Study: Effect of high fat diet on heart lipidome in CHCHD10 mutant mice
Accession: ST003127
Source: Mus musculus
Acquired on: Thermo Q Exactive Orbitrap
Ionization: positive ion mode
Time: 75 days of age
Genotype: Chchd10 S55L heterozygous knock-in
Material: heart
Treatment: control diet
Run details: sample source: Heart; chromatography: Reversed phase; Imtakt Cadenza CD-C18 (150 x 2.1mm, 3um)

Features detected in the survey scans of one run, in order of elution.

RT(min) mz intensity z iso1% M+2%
21.25 622.6128 4.5e5 - - -
21.25 858.6367 4.4e5 1 57 93
21.25 1010.7502 3.4e5 - - -
21.25 703.5471 2.6e5 - - -
21.25 924.6156 2.3e5 - - -
21.25 993.6218 2.1e5 - - -
21.27 908.6426 1.8e6 1 61 18
21.27 891.6548 8.7e5 1 45 -
21.27 824.1668 6.7e5 - - -
21.27 604.6018 5.8e5 1 31 -
21.27 881.6241 4.5e5 1 70 46
21.27 900.6022 2.5e5 1 85 -
21.27 754.6542 2.1e5 1 72 -
21.29 878.6985 1.3e6 1 69 -
21.29 704.6170 5.6e5 1 44 -
21.29 882.6907 5.2e5 1 42 -
21.29 1010.5981 2.1e5 - - -
21.31 607.4694 2.0e6 1 41 -
21.31 1184.8063 6.3e5 1 69 -
21.31 719.5575 4.7e5 - - -
21.31 1160.0010 4.4e5 1 77 -
21.31 720.5598 3.5e5 - - -
21.33 688.5865 4.3e6 1 50 11
21.33 1186.0170 2.0e6 1 69 36
21.33 714.6032 1.3e6 1 53 20
21.33 361.2731 1.1e6 1 31 -
21.33 1167.7802 7.4e5 1 62 32
21.33 784.6215 7.0e5 1 47 -
21.33 287.2364 3.5e5 - - -
21.33 655.6061 3.1e5 - - -
21.33 679.4804 3.1e5 - - -
21.35 808.6197 2.6e6 1 46 -
21.35 1193.7961 1.1e6 1 61 25
21.35 569.5139 5.6e5 - - -
21.35 832.6187 5.2e5 1 65 -
21.35 798.6339 5.1e5 1 43 -
21.35 666.5830 3.3e5 - - -
21.35 708.4978 2.0e5 - - -
21.37 646.5758 3.3e6 1 39 11
21.37 912.7060 2.7e6 1 67 23
21.37 725.3958 2.2e6 1 37 -
21.37 655.5644 1.3e6 1 63 15
21.37 672.5910 1.0e6 1 47 -
21.37 895.6791 7.8e5 1 73 -
21.37 830.6042 5.8e5 1 61 -
21.37 1189.7621 5.5e5 - - -
21.37 677.5471 5.4e5 1 41 -
21.37 746.6397 5.1e5 - - -
21.37 917.6618 4.9e5 - - -
21.37 752.5037 3.5e5 - - -
21.37 794.5673 2.9e5 - - -
21.37 735.5149 2.8e5 - - -
21.37 676.4723 2.7e5 - - -
21.37 738.6239 2.4e5 - - -
21.39 856.6775 2.4e6 1 55 16
21.39 651.5313 1.9e6 1 44 -
21.39 852.6826 1.1e6 1 43 -
21.39 918.6972 1.1e6 1 70 -
21.39 702.4884 8.4e5 1 47 -
21.39 746.3249 4.7e5 1 51 -
21.39 620.5601 4.2e5 - - -
21.39 681.6224 3.5e5 1 48 -
21.39 535.5080 3.4e5 - - -
21.39 265.2521 2.3e5 - - -
21.39 675.4685 2.1e5 - - -
21.41 654.6022 4.8e5 - - -
21.41 711.5140 4.7e5 1 51 -
21.41 311.2577 2.7e5 - - -
21.41 290.2684 2.1e5 - - -
21.43 712.6077 4.3e5 1 65 -
21.43 610.5757 3.0e5 - - -
21.43 705.4966 2.6e5 - - -
21.43 625.5163 2.5e5 - - -
21.43 779.6607 2.1e5 - - -
21.45 728.5041 9.6e5 1 48 -
21.45 701.4847 3.2e5 - - -
21.45 1190.7671 3.1e5 - - -
21.45 1070.3261 3.0e5 1 93 78
21.47 854.6968 3.6e5 - - -
21.47 591.5820 3.2e5 - - -
21.49 670.5451 1.9e6 - - -
21.49 686.5207 5.4e5 1 29 -
21.49 746.6062 4.6e5 1 52 -
21.51 974.7492 1.5e6 1 68 22
21.51 810.6365 9.8e5 1 44 -
21.51 652.6343 7.7e5 1 37 -
21.51 834.6359 5.6e5 - - -
21.51 920.7068 5.0e5 - - -
21.51 367.3202 4.1e5 - - -
21.51 365.3045 3.6e5 - - -
21.51 264.2680 3.1e5 - - -
21.51 552.5717 2.7e5 1 54 -
21.51 701.5417 2.6e5 - - -
21.53 684.5688 2.1e6 1 45 -
21.53 632.5375 2.1e6 1 48 21
21.53 638.6160 1.2e6 1 47 -
21.53 996.7305 9.3e5 1 69 26
21.53 1188.1555 9.0e5 1 87 33
21.53 558.5610 8.7e5 1 44 -
21.53 647.5601 7.8e5 - - -
21.53 719.7011 4.8e5 1 51 -
21.53 645.5637 3.1e5 - - -
21.53 263.2366 2.8e5 - - -
21.53 706.6337 2.3e5 - - -
21.53 671.5794 2.0e5 - - -
21.55 337.2731 3.9e6 1 22 -
21.55 747.7325 2.1e6 1 51 16
21.55 695.7013 2.0e6 1 55 11
21.55 681.6855 1.5e6 1 49 10
21.55 733.7170 1.5e6 1 46 12
21.55 578.6591 1.2e6 1 52 -
21.55 690.6493 9.1e5 1 54 13
21.55 622.5766 8.0e5 1 42 -
21.55 680.6181 7.7e5 - - -
21.55 596.5619 4.3e5 1 34 -
21.55 667.6673 4.1e5 1 59 -
21.55 610.5923 3.8e5 1 57 -
21.55 599.5032 3.5e5 - - -
21.55 702.5402 2.6e5 - - -
21.55 438.3785 2.1e5 - - -
21.57 1052.7881 1.4e6 1 58 23
21.57 579.5346 1.2e6 1 42 -
21.57 606.5529 8.8e5 1 34 -
21.57 561.5241 7.7e5 1 34 -
21.57 601.5173 6.7e5 - - -
21.57 754.5719 6.0e5 1 37 -
21.57 704.6651 5.9e5 1 50 -
21.57 1057.7432 5.2e5 1 70 -
21.57 781.5909 4.8e5 - - -
21.57 588.5429 4.5e5 - - -
21.57 828.6858 3.9e5 - - -
21.57 786.6804 3.4e5 - - -
21.57 921.7116 2.9e5 - - -
21.57 727.6266 2.8e5 - - -
21.57 753.5702 2.6e5 - - -
21.57 626.6074 2.4e5 - - -
21.59 758.6044 2.6e6 1 48 -
21.59 732.5891 1.9e6 1 43 -
21.59 579.5812 8.7e5 1 33 -
21.59 841.6493 2.9e5 - - -
21.59 727.5563 2.8e5 1 63 -
21.59 640.6231 2.6e5 - - -
21.59 262.2524 2.4e5 - - -
21.61 721.7171 1.8e6 1 49 14
21.61 714.6037 6.6e5 1 52 -
21.61 752.6388 3.8e5 - - -
21.63 841.7147 2.8e6 1 57 17
21.63 658.5528 2.5e6 1 42 15
21.63 707.7018 1.5e6 1 62 -
21.63 693.6861 6.4e5 1 46 -
21.63 726.6239 5.7e5 - - -
21.63 863.6964 3.2e5 1 64 -
21.63 916.6769 3.2e5 - - -
21.65 803.6991 4.0e6 1 47 12
21.65 894.6934 3.8e6 1 60 26
21.65 664.6319 1.6e6 1 50 -
21.65 693.5428 1.6e6 1 45 -
21.65 874.6524 1.2e6 1 51 68
21.65 830.7065 9.9e5 1 46 -
21.65 655.5653 9.5e5 1 43 -
21.65 678.6503 9.1e5 1 40 -
21.65 866.6602 6.3e5 1 75 -
21.65 825.6799 5.6e5 1 50 -
21.65 584.5768 5.2e5 1 51 -
21.65 852.6870 4.8e5 - - -
21.65 673.5968 4.5e5 - - -
21.65 836.6390 3.9e5 - - -
21.65 904.7580 3.1e5 - - -
21.65 899.6505 2.3e5 1 89 -
21.65 775.7024 2.1e5 - - -
21.67 798.6812 4.5e6 1 50 17
21.67 780.6696 1.2e6 1 60 20
21.67 905.6687 8.2e5 1 51 -
21.67 896.6386 5.2e5 1 83 45
21.67 709.5152 4.7e5 1 47 -
21.67 835.6034 3.1e5 - - -
21.67 1024.6147 3.0e5 - - -
21.67 743.7040 2.3e5 1 75 -
21.67 859.2504 2.3e5 - - -
21.67 769.6306 2.1e5 - - -
21.67 774.6362 2.0e5 - - -
21.69 853.6538 4.2e6 1 52 23
21.69 880.1714 3.5e5 2 121 -
21.69 938.6316 3.1e5 1 69 -
21.69 793.6126 2.7e5 1 64 -
21.69 852.6454 2.1e5 - - -
21.69 861.2481 2.1e5 - - -
21.71 838.1823 1.3e6 1 22 -
21.71 760.6200 1.2e6 1 42 -
21.71 628.5518 3.4e5 - - -
21.71 1102.8024 2.3e5 - - -
21.71 909.6500 2.1e5 - - -
21.73 922.6587 2.3e6 1 59 17
21.73 651.5318 8.7e5 - - -
21.73 1024.7647 6.6e5 1 71 -
21.73 598.5591 4.5e5 1 33 -
21.73 914.6161 3.3e5 1 58 -
21.73 1025.6181 2.1e5 - - -
21.73 928.6683 2.1e5 - - -
21.74 685.5161 1.5e6 1 50 -
21.74 647.5584 1.3e6 1 50 15
21.74 740.6404 8.5e5 1 59 14
21.74 895.6395 4.1e5 - - -
21.74 363.2889 3.3e5 - - -
21.74 706.6353 3.1e5 - - -
21.74 734.6007 2.3e5 - - -
21.76 670.5763 2.2e6 1 50 -
21.76 385.2733 9.9e5 1 29 -
21.76 892.6753 7.0e5 1 61 -
21.76 676.5860 4.0e5 1 47 -
21.76 1007.6376 2.6e5 - - -
21.76 681.5429 2.1e5 - - -
21.76 565.5198 2.0e5 - - -
21.78 626.5715 1.7e6 1 41 9
21.78 646.5768 1.2e6 1 35 -
21.78 675.5322 8.6e5 1 44 -
21.78 591.5339 4.0e5 - - -
21.78 828.6910 4.0e5 - - -
21.78 691.5056 3.1e5 1 49 -
21.78 605.5124 3.0e5 - - -
21.78 647.5018 2.9e5 - - -
21.78 745.5944 2.4e5 - - -
21.78 600.5555 2.2e5 - - -
21.80 666.6391 1.7e6 1 50 11
21.80 652.5874 1.6e6 1 40 11
21.80 766.6555 1.2e6 1 54 16
21.80 631.5271 1.0e6 1 62 -
21.80 657.5426 8.1e5 - - -
21.80 389.3047 7.7e5 1 27 -
21.80 688.6211 7.0e5 1 45 -
21.80 828.6474 6.3e5 1 56 -
21.80 850.6737 5.2e5 - - -
21.80 771.6106 2.8e5 1 52 -
21.80 1076.7909 2.4e5 1 71 -
21.80 673.5173 2.1e5 - - -
21.82 580.6391 3.4e6 1 43 8
21.82 792.6710 8.4e5 1 49 -
21.82 785.6694 2.6e5 - - -
21.82 797.6261 2.2e5 1 52 -
21.84 618.5791 4.9e5 1 45 -
21.84 810.6818 2.5e5 1 72 -
21.87 596.5977 1.9e6 1 42 10
21.87 776.6145 2.5e5 1 42 -
21.89 802.6320 1.2e6 1 51 17
21.89 852.6474 1.1e6 - - -
21.89 716.6185 7.8e5 1 59 21
21.89 721.5733 3.6e5 1 52 -
21.89 662.6050 3.5e5 1 44 -
21.89 824.6137 3.4e5 1 56 22
21.89 773.6537 3.0e5 1 46 -
21.89 874.6260 2.1e5 - - -
21.91 695.5582 2.6e6 1 45 11
21.91 677.5475 2.4e6 1 51 19
21.91 640.6233 1.1e6 1 42 52
21.91 660.6293 1.0e6 1 51 -
21.91 711.5322 6.0e5 1 51 -
21.91 637.5551 5.8e5 - - -
21.91 682.6107 5.2e5 1 47 -
21.91 693.5197 4.8e5 1 59 -
21.91 695.7007 4.8e5 1 44 -
21.91 652.6333 3.3e5 - - -
21.91 678.6032 3.0e5 - - -
21.93 655.5660 3.4e6 1 45 -
21.93 672.5925 3.2e6 1 50 -
21.93 709.7170 6.7e5 1 58 -
21.93 832.6774 6.7e5 1 62 -
21.93 653.6357 2.6e5 - - -
21.95 648.5921 1.7e6 1 45 11
21.95 653.5478 1.6e6 1 42 -
21.95 858.6934 1.4e6 1 53 23
21.95 797.4540 3.5e5 1 40 -
21.97 633.5705 3.5e5 - - -
21.97 1195.8123 2.1e5 1 67 -
21.98 818.7178 2.2e6 1 34 7
21.98 794.6858 2.0e6 1 57 15
21.98 735.7329 1.6e6 1 52 10
21.98 721.7172 1.0e6 1 55 15
21.98 678.6504 9.9e5 1 37 15
21.98 673.5689 8.4e5 1 28 -
21.98 707.7019 4.0e5 1 38 -
21.98 598.5912 3.5e5 1 50 -
21.98 692.6662 3.4e5 - - -
21.98 741.5715 3.1e5 1 54 -
21.98 572.5759 3.0e5 - - -
22.00 666.6856 1.7e6 1 44 10
22.00 1054.8038 1.6e6 1 67 26
22.00 851.6961 1.0e6 1 52 14
22.00 652.6729 9.3e5 1 59 -
22.00 850.6545 7.0e5 1 57 -
22.00 651.6502 6.3e5 - - -
22.00 637.6330 4.1e5 1 32 -
22.00 650.6447 3.8e5 - - -
22.00 310.3103 3.1e5 - - -
22.00 1186.1889 3.1e5 1 81 -
22.00 1081.7408 2.5e5 1 67 -
22.02 1059.7591 8.2e5 1 59 -
22.02 856.7142 3.8e5 1 57 -
22.02 361.2733 2.3e5 - - -
22.06 601.5184 7.9e5 1 39 -
22.06 1142.8193 3.7e5 1 49 -
22.06 575.5028 3.5e5 1 45 -
22.06 884.7083 3.3e5 1 76 -
22.06 680.5823 3.0e5 1 62 -
22.06 1055.7251 2.4e5 1 64 -
22.08 804.6827 1.8e6 1 51 20
22.08 1028.7884 1.5e6 1 65 30
22.08 687.5320 1.2e6 1 41 14
22.08 1033.7435 7.3e5 1 81 26
22.08 933.2683 2.1e5 - - -
22.10 631.5652 3.3e6 1 43 -
22.10 367.3202 2.0e6 1 22 -
22.10 758.3817 8.1e5 1 38 -
22.10 649.5742 6.6e5 1 55 -
22.10 756.5360 2.4e5 - - -
22.10 911.7302 2.1e5 - - -
22.10 934.2687 2.0e5 - - -
22.12 579.5344 3.4e6 1 40 -
22.12 619.5269 3.3e6 1 47 9
22.12 661.5160 2.4e6 1 40 15
22.12 753.4272 2.1e6 1 39 7
22.12 774.3559 1.4e6 1 40 -
22.12 730.5188 6.2e5 1 43 -
22.12 635.5003 6.1e5 1 35 -
22.12 744.5898 2.2e5 - - -
22.14 623.5606 1.4e6 1 45 12
22.14 674.6058 9.2e5 1 41 -
22.14 682.6341 2.7e5 - - -
22.16 313.2732 3.7e6 1 23 -
22.16 577.5176 1.5e6 1 40 -
22.16 706.6805 1.5e6 1 50 11
22.16 657.5785 1.3e6 1 47 19
22.16 598.5763 1.2e6 1 38 -
22.16 624.5925 1.1e6 1 43 -
22.16 814.6862 3.8e5 - - -
22.16 619.5056 3.6e5 1 47 -
22.16 838.6230 2.4e5 - - -
22.18 607.5657 4.5e6 1 43 9
22.18 749.7482 3.3e6 1 50 14
22.18 589.5549 2.7e6 1 36 10
22.18 686.5837 2.6e6 1 51 15
22.18 735.7325 2.1e6 1 56 -
22.18 692.6654 1.6e6 1 47 -
22.18 629.5479 1.6e6 1 40 -
22.18 537.5223 1.4e6 1 39 -
22.18 612.6071 8.4e5 1 49 -
22.18 555.5343 8.4e5 1 38 -
22.18 816.6470 5.2e5 1 48 -
22.18 610.6117 5.1e5 1 38 -
22.18 755.5883 4.9e5 1 52 -
22.18 638.6072 2.8e5 - - -
22.20 846.6934 3.8e6 1 57 17
22.20 692.6188 1.5e6 1 63 15
22.20 654.6379 8.5e5 1 53 -
22.20 922.7245 4.5e5 1 64 27
22.20 697.5732 4.1e5 - - -
22.20 907.7783 3.0e5 - - -
22.22 264.2680 4.6e5 - - -
22.22 894.6928 4.5e5 1 58 -
22.22 760.6202 3.7e5 1 35 -
22.22 684.6503 3.4e5 1 50 -
22.22 674.6436 3.0e5 1 54 -
22.22 868.6768 2.7e5 - - -
22.22 387.2889 2.4e5 - - -
22.24 709.7169 2.3e6 1 51 16
22.24 660.5683 2.2e6 1 44 -
22.24 680.6650 8.9e5 1 46 -
22.24 722.7204 3.7e5 - - -
22.24 780.6697 2.6e5 1 53 -
22.24 755.6575 2.3e5 - - -
22.24 880.6779 2.1e5 - - -
22.26 723.7324 3.5e6 1 46 12
22.26 666.6493 1.5e6 1 47 -
22.26 586.5913 1.0e6 1 42 -
22.26 695.6990 7.3e5 1 33 -
22.26 580.6021 3.8e5 1 44 -
22.26 826.7104 3.6e5 1 69 -
22.26 676.9996 3.0e5 - - -
22.26 809.6983 2.9e5 - - -
22.28 843.7304 3.1e6 1 51 15
22.28 1104.8195 2.4e5 1 72 -
22.28 835.7134 2.3e5 - - -
22.30 824.6541 3.4e6 1 65 19
22.30 865.7112 2.9e5 1 57 -
22.30 707.7027 2.4e5 - - -
22.30 606.6906 2.2e5 - - -
22.32 846.6356 4.1e5 1 48 -
22.32 932.7898 3.0e5 1 67 -
22.34 749.5472 1.8e6 - - -
22.34 906.7741 4.4e5 - - -
22.36 981.2779 2.7e6 1 79 52
22.36 980.2774 2.6e6 - - -
22.36 771.6030 6.7e5 1 46 -
22.36 786.6392 6.2e5 - - -
22.36 765.5224 5.5e5 1 52 -
22.36 898.7245 5.1e5 1 65 -
22.36 645.4883 2.7e5 1 44 -
22.38 626.5900 7.6e5 1 47 -
22.38 768.6712 7.4e5 1 51 -
22.38 852.6447 2.9e5 - - -
22.38 930.7741 2.6e5 1 74 -
